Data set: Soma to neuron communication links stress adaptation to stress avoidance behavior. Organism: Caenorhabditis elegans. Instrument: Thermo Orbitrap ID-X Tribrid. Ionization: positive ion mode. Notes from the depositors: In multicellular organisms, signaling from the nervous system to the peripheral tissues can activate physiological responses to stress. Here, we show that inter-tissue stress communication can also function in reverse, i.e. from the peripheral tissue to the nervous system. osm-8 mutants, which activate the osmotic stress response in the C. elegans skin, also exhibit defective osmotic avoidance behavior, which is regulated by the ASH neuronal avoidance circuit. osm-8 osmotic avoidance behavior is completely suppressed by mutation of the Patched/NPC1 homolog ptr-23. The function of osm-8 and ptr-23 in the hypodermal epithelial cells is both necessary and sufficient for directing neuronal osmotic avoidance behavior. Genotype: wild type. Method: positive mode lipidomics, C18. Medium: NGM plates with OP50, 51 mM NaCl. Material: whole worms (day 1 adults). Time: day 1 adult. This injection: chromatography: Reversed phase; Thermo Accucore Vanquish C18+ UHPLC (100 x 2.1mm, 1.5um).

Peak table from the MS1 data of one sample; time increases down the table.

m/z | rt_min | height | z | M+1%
1448.070 | 11.27 | 2.6e5 | - | -
819.588 | 11.27 | 2.4e5 | - | -
717.591 | 11.30 | 1.9e6 | 1 | 40
1480.038 | 11.30 | 3.0e5 | 1 | 81
455.446 | 11.30 | 2.7e5 | - | -
774.503 | 11.30 | 2.4e5 | - | -
778.538 | 11.32 | 1.7e6 | 1 | 54
784.523 | 11.32 | 3.9e5 | 1 | 57
1442.022 | 11.32 | 3.7e5 | 1 | 81
784.510 | 11.32 | 2.0e5 | - | -
784.496 | 11.32 | 2.0e5 | - | -
1474.084 | 11.35 | 2.0e6 | 1 | 90
785.540 | 11.35 | 7.1e5 | 1 | 20
1498.084 | 11.35 | 4.8e5 | 1 | 69
680.525 | 11.37 | 1.7e6 | 1 | 47
784.646 | 11.37 | 6.6e5 | 1 | 35
1436.069 | 11.37 | 4.6e5 | 1 | 79
871.689 | 11.37 | 3.4e5 | 1 | 46
746.525 | 11.37 | 3.4e5 | - | -
784.659 | 11.37 | 3.1e5 | - | -
746.535 | 11.37 | 1.9e5 | - | -
1492.132 | 11.40 | 1.3e6 | 1 | 98
784.623 | 11.40 | 7.6e5 | 1 | 75
796.079 | 11.40 | 3.2e5 | - | -
1187.866 | 11.40 | 2.6e5 | - | -
842.638 | 11.45 | 2.0e6 | 1 | 46
768.552 | 11.45 | 1.2e6 | 1 | 58
795.573 | 11.45 | 9.6e5 | - | -
455.410 | 11.45 | 2.8e5 | - | -
749.615 | 11.45 | 2.2e5 | 1 | 44
804.623 | 11.47 | 6.0e5 | 1 | 49
864.623 | 11.50 | 3.8e5 | 1 | 57
828.551 | 11.50 | 3.3e5 | 1 | 62
1448.070 | 11.52 | 2.8e5 | 1 | 105
1462.084 | 11.52 | 2.3e5 | 1 | 104
758.510 | 11.55 | 2.5e5 | - | -
816.623 | 11.58 | 1.7e6 | 1 | 47
1486.085 | 11.58 | 1.1e6 | 1 | 87
759.527 | 11.58 | 3.5e5 | - | -
770.061 | 11.58 | 3.0e5 | - | -
845.674 | 11.58 | 2.7e5 | 1 | 44
758.605 | 11.60 | 4.7e5 | 1 | 52
678.507 | 11.60 | 2.6e5 | 1 | 32
859.690 | 11.60 | 1.9e5 | 1 | 61
614.572 | 11.63 | 4.0e5 | 1 | 43
255.159 | 11.63 | 1.9e5 | - | -
794.567 | 11.65 | 1.5e6 | - | -
830.638 | 11.65 | 1.1e6 | 1 | 47
778.573 | 11.65 | 3.7e5 | 1 | 53
750.543 | 11.68 | 3.1e5 | 1 | 64
751.620 | 11.68 | 3.1e5 | - | -
772.539 | 11.68 | 2.4e5 | 1 | 43
844.582 | 11.68 | 2.1e5 | - | -
404.264 | 11.68 | 2.0e5 | - | -
628.551 | 11.70 | 1.1e6 | 1 | 43
782.570 | 11.70 | 1.0e6 | 1 | 51
436.342 | 11.70 | 3.6e5 | 1 | 24
346.222 | 11.70 | 3.1e5 | - | -
390.249 | 11.70 | 2.4e5 | - | -
350.217 | 11.70 | 2.2e5 | - | -
747.600 | 11.70 | 1.9e5 | 1 | 53
744.554 | 11.73 | 1.4e6 | 1 | 47
818.567 | 11.73 | 1.2e6 | 1 | 48
644.619 | 11.73 | 1.1e6 | 1 | 45
690.507 | 11.73 | 1.0e6 | 1 | 35
720.554 | 11.73 | 8.3e5 | 1 | 42
854.638 | 11.73 | 7.9e5 | 1 | 59
621.543 | 11.73 | 6.3e5 | 1 | 47
604.494 | 11.73 | 3.8e5 | 1 | 49
671.593 | 11.75 | 1.2e6 | 1 | 51
451.487 | 11.75 | 9.1e5 | 1 | 32
856.582 | 11.75 | 4.9e5 | 1 | 50
642.603 | 11.75 | 4.5e5 | 1 | 47
547.400 | 11.75 | 3.9e5 | 1 | 45
792.552 | 11.75 | 3.8e5 | - | -
892.653 | 11.75 | 3.3e5 | 1 | 67
1431.098 | 11.75 | 2.8e5 | 1 | 94
1385.117 | 11.75 | 2.6e5 | 1 | 94
672.614 | 11.75 | 2.5e5 | 1 | 47
579.510 | 11.75 | 2.1e5 | - | -
335.367 | 11.75 | 1.9e5 | - | -
307.336 | 11.75 | 1.8e5 | - | -
656.583 | 11.78 | 2.0e6 | 1 | 40
635.522 | 11.78 | 1.6e6 | 1 | 41
1243.100 | 11.78 | 1.5e6 | 1 | 84
700.645 | 11.78 | 1.3e6 | 1 | 44
1409.118 | 11.78 | 1.3e6 | 1 | 89
1447.132 | 11.78 | 6.8e5 | 1 | 104
1226.074 | 11.78 | 5.3e5 | 1 | 66
714.661 | 11.78 | 4.8e5 | 1 | 59
1397.119 | 11.78 | 3.9e5 | 1 | 128
1359.102 | 11.78 | 2.8e5 | 1 | 105
686.629 | 11.78 | 2.4e5 | 1 | 39
1248.055 | 11.78 | 2.3e5 | - | -
828.623 | 11.78 | 2.1e5 | - | -
441.467 | 11.80 | 2.4e6 | 1 | 30
1421.118 | 11.80 | 1.3e6 | 1 | 89
405.445 | 11.80 | 1.3e6 | 1 | 33
1388.128 | 11.80 | 5.4e5 | 1 | 65
423.456 | 11.80 | 3.6e5 | 1 | 27
1443.101 | 11.80 | 3.0e5 | 1 | 85
1391.072 | 11.80 | 2.4e5 | - | -
732.554 | 11.83 | 9.9e5 | 1 | 47
854.733 | 11.83 | 2.2e5 | - | -
1485.158 | 11.83 | 1.9e5 | 1 | 68
753.657 | 11.85 | 9.6e5 | 1 | 37
753.648 | 11.85 | 8.2e5 | - | -
753.568 | 11.85 | 7.2e5 | 1 | 40
808.635 | 11.85 | 4.3e5 | - | -
808.625 | 11.85 | 3.5e5 | - | -
840.718 | 11.85 | 2.6e5 | 1 | 37
775.595 | 11.88 | 2.1e6 | 1 | 44
680.525 | 11.88 | 1.5e6 | 1 | 53
811.666 | 11.88 | 1.3e6 | 1 | 44
830.567 | 11.88 | 1.1e6 | 1 | 50
866.638 | 11.88 | 8.9e5 | 1 | 56
1499.175 | 11.88 | 4.8e5 | - | -
751.601 | 11.88 | 2.3e5 | - | -
794.605 | 11.88 | 2.2e5 | 1 | 44
630.510 | 11.95 | 4.8e5 | 1 | 34
1469.126 | 11.95 | 2.1e5 | 1 | 87
728.523 | 12.00 | 2.5e6 | 1 | 45
832.582 | 12.00 | 2.0e6 | 1 | 53
868.653 | 12.00 | 1.4e6 | 1 | 55
1488.100 | 12.03 | 7.6e5 | 1 | 106
810.651 | 12.03 | 4.9e5 | 1 | 53
822.549 | 12.03 | 2.8e5 | 1 | 45
1432.038 | 12.03 | 2.7e5 | 1 | 102
738.504 | 12.03 | 2.1e5 | 1 | 42
810.536 | 12.03 | 1.9e5 | 1 | 40
844.582 | 12.06 | 1.1e6 | 1 | 58
1458.053 | 12.06 | 6.6e5 | 1 | 90
810.560 | 12.06 | 2.6e5 | 1 | 69
779.628 | 12.06 | 2.2e5 | 1 | 49
827.591 | 12.06 | 2.0e5 | 2 | 53
880.653 | 12.08 | 1.0e6 | 1 | 50
1420.038 | 12.08 | 2.8e5 | 1 | 94
1484.069 | 12.11 | 1.2e6 | 1 | 94
806.606 | 12.11 | 1.9e5 | 1 | 54
780.590 | 12.13 | 1.0e6 | 1 | 54
1476.100 | 12.13 | 8.4e5 | - | -
1446.053 | 12.13 | 6.1e5 | 1 | 83
1478.108 | 12.13 | 5.1e5 | - | -
764.520 | 12.13 | 3.6e5 | 1 | 46
524.504 | 12.16 | 2.4e5 | 1 | 35
766.539 | 12.18 | 7.0e5 | 1 | 57
792.622 | 12.18 | 3.2e5 | 1 | 48
757.556 | 12.18 | 2.8e5 | - | -
782.569 | 12.21 | 8.6e5 | - | -
731.606 | 12.21 | 4.7e5 | 1 | 41
842.637 | 12.21 | 2.2e5 | 1 | 49
568.509 | 12.21 | 2.0e5 | - | -
806.569 | 12.23 | 6.9e5 | 1 | 52
820.585 | 12.23 | 5.6e5 | - | -
436.342 | 12.23 | 4.4e5 | 1 | 28
346.222 | 12.23 | 3.6e5 | 1 | 19
406.244 | 12.23 | 3.0e5 | 1 | 21
551.482 | 12.23 | 2.6e5 | 1 | 46
420.259 | 12.23 | 2.6e5 | 1 | 21
350.217 | 12.23 | 2.5e5 | - | -
390.249 | 12.23 | 2.3e5 | - | -
448.291 | 12.23 | 2.3e5 | - | -
404.264 | 12.23 | 2.2e5 | - | -
408.259 | 12.23 | 2.2e5 | - | -
596.540 | 12.23 | 2.1e5 | - | -
818.568 | 12.23 | 2.1e5 | 1 | 51
332.207 | 12.23 | 2.0e5 | - | -
334.223 | 12.23 | 1.9e5 | - | -
413.266 | 12.23 | 1.9e5 | - | -
316.212 | 12.23 | 1.9e5 | - | -
388.270 | 12.23 | 1.8e5 | - | -
768.552 | 12.26 | 9.9e5 | 1 | 39
804.623 | 12.26 | 7.5e5 | 1 | 47
770.570 | 12.26 | 5.3e5 | 1 | 41
1492.130 | 12.26 | 3.2e5 | 1 | 87
638.608 | 12.26 | 2.2e5 | 1 | 45
466.462 | 12.26 | 2.1e5 | - | -
732.553 | 12.26 | 1.9e5 | 1 | 35
306.191 | 12.26 | 1.9e5 | - | -
834.601 | 12.28 | 2.6e6 | 1 | 50
780.554 | 12.31 | 2.9e5 | 1 | 51
1476.100 | 12.33 | 1.1e6 | 1 | 93
773.528 | 12.33 | 2.9e5 | - | -
1432.038 | 12.33 | 1.9e5 | - | -
773.625 | 12.36 | 9.8e5 | - | -
773.542 | 12.36 | 9.0e5 | 1 | 19
1169.365 | 12.36 | 3.1e5 | 2 | 135
873.707 | 12.36 | 2.9e5 | 1 | 56
889.700 | 12.36 | 2.6e5 | 1 | 57
785.081 | 12.36 | 2.2e5 | - | -
772.548 | 12.38 | 1.7e6 | 1 | 36
772.645 | 12.38 | 9.2e5 | 1 | 39
783.575 | 12.38 | 7.3e5 | 2 | 93
859.689 | 12.38 | 4.8e5 | 1 | 47
772.658 | 12.38 | 3.8e5 | 2 | 55
668.618 | 12.38 | 2.6e5 | 1 | 38
730.538 | 12.41 | 2.1e6 | 1 | 43
613.540 | 12.41 | 4.6e5 | 1 | 45
405.445 | 12.41 | 4.6e5 | 1 | 27
656.583 | 12.41 | 3.8e5 | 1 | 48
465.466 | 12.41 | 3.3e5 | 1 | 36
1385.120 | 12.41 | 1.9e5 | 1 | 71
795.570 | 12.43 | 2.2e6 | - | -
658.599 | 12.43 | 7.0e5 | 1 | 53
635.522 | 12.43 | 4.4e5 | 1 | 43
1407.100 | 12.43 | 2.5e5 | 1 | 71
1170.869 | 12.43 | 1.9e5 | - | -
796.587 | 12.46 | 1.9e6 | 1 | 59
736.528 | 12.49 | 2.1e6 | 1 | 48
678.507 | 12.49 | 3.2e5 | - | -
768.590 | 12.49 | 3.2e5 | 1 | 51
762.543 | 12.49 | 3.1e5 | 1 | 57
832.581 | 12.49 | 2.0e5 | - | -
808.585 | 12.51 | 1.1e6 | 1 | 55
644.546 | 12.51 | 5.9e5 | 1 | 45
682.540 | 12.51 | 4.4e5 | 1 | 45
396.420 | 12.51 | 1.9e5 | - | -
792.554 | 12.54 | 1.4e6 | 1 | 54
1000.564 | 12.56 | 2.5e5 | 1 | 73
734.570 | 12.59 | 2.4e6 | 1 | 46
766.492 | 12.59 | 2.7e5 | - | -
842.637 | 12.59 | 2.1e5 | 1 | 61
853.643 | 12.59 | 2.1e5 | - | -
788.520 | 12.61 | 5.9e5 | 1 | 54
720.554 | 12.61 | 2.1e5 | 1 | 44
618.509 | 12.64 | 1.8e6 | 1 | 41
759.635 | 12.64 | 9.8e5 | 1 | 46
731.607 | 12.64 | 6.6e5 | 1 | 49
497.529 | 12.64 | 6.0e5 | 1 | 36
461.508 | 12.64 | 4.1e5 | 1 | 41
776.661 | 12.64 | 3.2e5 | 1 | 63
629.572 | 12.64 | 3.1e5 | 1 | 32
711.567 | 12.64 | 2.8e5 | 1 | 38
781.616 | 12.64 | 2.1e5 | 1 | 39
804.692 | 12.64 | 2.0e5 | 1 | 46
818.638 | 12.66 | 4.3e5 | 1 | 56
763.595 | 12.69 | 2.8e5 | - | -
880.654 | 12.71 | 2.2e6 | 1 | 51
844.582 | 12.71 | 1.8e6 | 1 | 53
302.196 | 12.74 | 2.2e5 | - | -
704.523 | 12.76 | 2.3e6 | 1 | 45
763.632 | 12.79 | 4.4e5 | 1 | 46
894.669 | 12.79 | 2.3e5 | 1 | 64
790.536 | 12.79 | 2.2e5 | 1 | 42
848.616 | 12.81 | 6.3e5 | 1 | 57
858.598 | 12.81 | 3.0e5 | 1 | 45
816.622 | 12.86 | 7.9e5 | 1 | 48
832.583 | 12.86 | 5.6e5 | 1 | 40
644.525 | 12.86 | 3.5e5 | 1 | 44
724.527 | 12.86 | 3.4e5 | 1 | 40
803.627 | 12.86 | 2.2e5 | 1 | 42
1460.069 | 12.89 | 8.6e5 | 1 | 85
868.654 | 12.89 | 5.6e5 | 1 | 58
646.598 | 12.92 | 1.8e6 | 1 | 44
497.529 | 12.92 | 1.6e6 | 1 | 37
629.572 | 12.92 | 9.2e5 | 1 | 34
461.508 | 12.92 | 8.5e5 | 1 | 32
651.554 | 12.92 | 6.6e5 | 1 | 42
770.606 | 12.92 | 5.7e5 | 1 | 55
674.630 | 12.92 | 5.6e5 | 1 | 49
752.520 | 12.92 | 5.1e5 | 1 | 47
1422.054 | 12.92 | 3.9e5 | 1 | 74
376.233 | 12.92 | 3.0e5 | 1 | 21
420.259 | 12.92 | 2.9e5 | - | -
1359.103 | 12.92 | 2.1e5 | 1 | 78
362.217 | 12.94 | 6.0e5 | 1 | 21
436.342 | 12.94 | 5.2e5 | 1 | 34
632.525 | 12.94 | 3.9e5 | 1 | 35
346.222 | 12.94 | 3.7e5 | 1 | 22
774.682 | 12.94 | 3.6e5 | 1 | 40
406.244 | 12.94 | 3.4e5 | 1 | 19
350.217 | 12.94 | 3.1e5 | - | -
364.233 | 12.94 | 3.1e5 | - | -
404.264 | 12.94 | 2.8e5 | 1 | 26
408.259 | 12.94 | 2.7e5 | - | -
390.249 | 12.94 | 2.7e5 | - | -
814.573 | 12.94 | 2.6e5 | 1 | 43
850.644 | 12.94 | 2.5e5 | 1 | 47
306.191 | 12.94 | 2.4e5 | - | -
418.244 | 12.94 | 2.3e5 | - | -
334.223 | 12.94 | 2.3e5 | - | -
448.291 | 12.94 | 2.2e5 | 1 | 28
413.266 | 12.94 | 2.1e5 | 1 | 29
672.614 | 12.94 | 1.9e5 | 1 | 43
392.265 | 12.94 | 1.9e5 | - | -
754.538 | 12.97 | 1.6e6 | 1 | 53
782.605 | 12.97 | 5.9e5 | 1 | 56
332.207 | 12.97 | 2.3e5 | - | -
288.253 | 12.97 | 2.3e5 | - | -
464.285 | 12.97 | 2.1e5 | - | -
738.543 | 12.99 | 5.9e5 | 1 | 54
762.544 | 12.99 | 4.7e5 | 1 | 47
856.653 | 13.02 | 2.4e6 | 1 | 55
734.570 | 13.02 | 2.2e6 | 1 | 51
803.592 | 13.02 | 2.1e5 | 1 | 67
798.663 | 13.02 | 2.1e5 | - | -
885.705 | 13.02 | 2.0e5 | 1 | 51
818.638 | 13.04 | 6.2e5 | 1 | 52
810.091 | 13.04 | 2.1e5 | - | -
782.567 | 13.07 | 1.1e6 | 1 | 43
798.551 | 13.07 | 6.6e5 | 1 | 43
1464.100 | 13.07 | 4.9e5 | 1 | 110
798.562 | 13.07 | 3.8e5 | 1 | 48
1408.037 | 13.07 | 2.2e5 | 1 | 84
538.520 | 13.07 | 2.2e5 | 1 | 37
682.540 | 13.09 | 1.4e6 | 1 | 51
1490.116 | 13.12 | 1.9e6 | 1 | 77
1434.054 | 13.12 | 2.7e5 | 1 | 99
1460.068 | 13.14 | 4.7e5 | - | -
1462.075 | 13.14 | 2.4e5 | - | -
786.525 | 13.14 | 2.1e5 | 1 | 53
787.556 | 13.17 | 5.9e5 | 1 | 18
794.590 | 13.19 | 2.3e6 | 1 | 49
786.553 | 13.19 | 1.1e6 | 1 | 47
777.565 | 13.19 | 3.7e5 | 1 | 47
605.550 | 13.19 | 3.2e5 | 1 | 44
786.675 | 13.19 | 3.2e5 | 1 | 35
903.714 | 13.19 | 2.3e5 | 1 | 57
467.482 | 13.19 | 1.9e5 | 1 | 41
1190.388 | 13.19 | 1.9e5 | 2 | 136
718.538 | 13.22 | 1.5e6 | 1 | 41
786.639 | 13.22 | 6.7e5 | 1 | 78
797.590 | 13.22 | 5.3e5 | 2 | 103
887.720 | 13.22 | 3.1e5 | 1 | 40
787.542 | 13.22 | 1.9e5 | - | -
873.706 | 13.25 | 3.4e5 | 1 | 62
768.553 | 13.25 | 3.3e5 | 1 | 52
644.525 | 13.30 | 2.9e5 | 1 | 41
733.548 | 13.32 | 2.8e5 | - | -
1461.071 | 13.35 | 4.1e5 | - | -
752.520 | 13.35 | 3.4e5 | 1 | 44
1472.068 | 13.35 | 2.8e5 | 1 | 97
1478.116 | 13.35 | 2.5e5 | 1 | 93
824.558 | 13.35 | 2.1e5 | - | -
692.522 | 13.37 | 1.6e6 | 1 | 40
726.543 | 13.37 | 9.9e5 | 1 | 51
820.622 | 13.37 | 2.8e5 | 1 | 48
793.643 | 13.40 | 1.7e6 | 1 | 47
594.509 | 13.42 | 1.9e5 | 1 | 43
413.266 | 13.45 | 4.2e5 | 1 | 30
420.259 | 13.45 | 3.6e5 | - | -
688.527 | 13.45 | 2.1e5 | 1 | 48
836.616 | 13.47 | 2.5e6 | 1 | 55
748.585 | 13.47 | 1.4e6 | 1 | 51
764.559 | 13.47 | 1.3e6 | 1 | 56
816.588 | 13.47 | 7.7e5 | 1 | 56
852.659 | 13.47 | 4.6e5 | 1 | 51
787.630 | 13.47 | 4.1e5 | 1 | 46
788.581 | 13.47 | 2.3e5 | 1 | 55
805.607 | 13.47 | 2.3e5 | 1 | 52
858.598 | 13.47 | 2.0e5 | 1 | 53
802.535 | 13.47 | 1.9e5 | - | -
610.184 | 13.50 | 2.2e6 | 1 | 52
362.217 | 13.50 | 6.1e5 | - | -
632.525 | 13.50 | 5.0e5 | 1 | 49
806.567 | 13.50 | 4.1e5 | 1 | 54
404.264 | 13.50 | 3.5e5 | - | -
364.233 | 13.50 | 3.2e5 | - | -
390.249 | 13.50 | 3.0e5 | 1 | 22
408.259 | 13.50 | 3.0e5 | - | -
350.217 | 13.50 | 3.0e5 | - | -
448.291 | 13.50 | 2.9e5 | 1 | 22
332.207 | 13.50 | 2.7e5 | - | -
320.207 | 13.50 | 2.2e5 | - | -
464.285 | 13.50 | 2.1e5 | - | -
761.616 | 13.50 | 1.9e5 | - | -
432.296 | 13.50 | 1.9e5 | - | -
288.181 | 13.50 | 1.9e5 | - | -
478.301 | 13.50 | 1.9e5 | - | -
784.585 | 13.52 | 2.3e6 | 1 | 48
436.342 | 13.52 | 6.8e5 | 1 | 31
832.582 | 13.52 | 4.6e5 | 1 | 57
346.222 | 13.52 | 4.1e5 | 1 | 19
406.244 | 13.52 | 3.8e5 | 1 | 20
376.233 | 13.52 | 3.6e5 | 1 | 19
842.638 | 13.52 | 3.3e5 | 1 | 52
868.654 | 13.52 | 2.9e5 | 1 | 55
392.264 | 13.52 | 2.6e5 | - | -
360.238 | 13.52 | 2.2e5 | - | -
306.191 | 13.52 | 2.2e5 | - | -
388.269 | 13.52 | 2.1e5 | - | -
352.233 | 13.52 | 2.1e5 | - | -
348.238 | 13.52 | 2.0e5 | - | -
738.543 | 13.55 | 7.1e5 | 1 | 47
334.222 | 13.55 | 2.9e5 | - | -
700.528 | 13.55 | 2.3e5 | 1 | 37
778.536 | 13.58 | 2.5e5 | 1 | 35
746.570 | 13.60 | 1.4e6 | 1 | 47
870.599 | 13.60 | 3.2e5 | 1 | 64
906.669 | 13.60 | 3.1e5 | 1 | 51
607.541 | 13.60 | 2.2e5 | - | -
794.569 | 13.63 | 1.1e6 | 1 | 43
830.638 | 13.63 | 7.8e5 | 1 | 56
818.638 | 13.63 | 4.0e5 | 1 | 42
790.536 | 13.63 | 3.2e5 | 1 | 45
817.643 | 13.63 | 2.9e5 | - | -
859.689 | 13.63 | 2.3e5 | 1 | 63
720.544 | 13.63 | 2.2e5 | - | -
570.546 | 13.63 | 2.0e5 | - | -
682.540 | 13.63 | 2.0e5 | 1 | 54
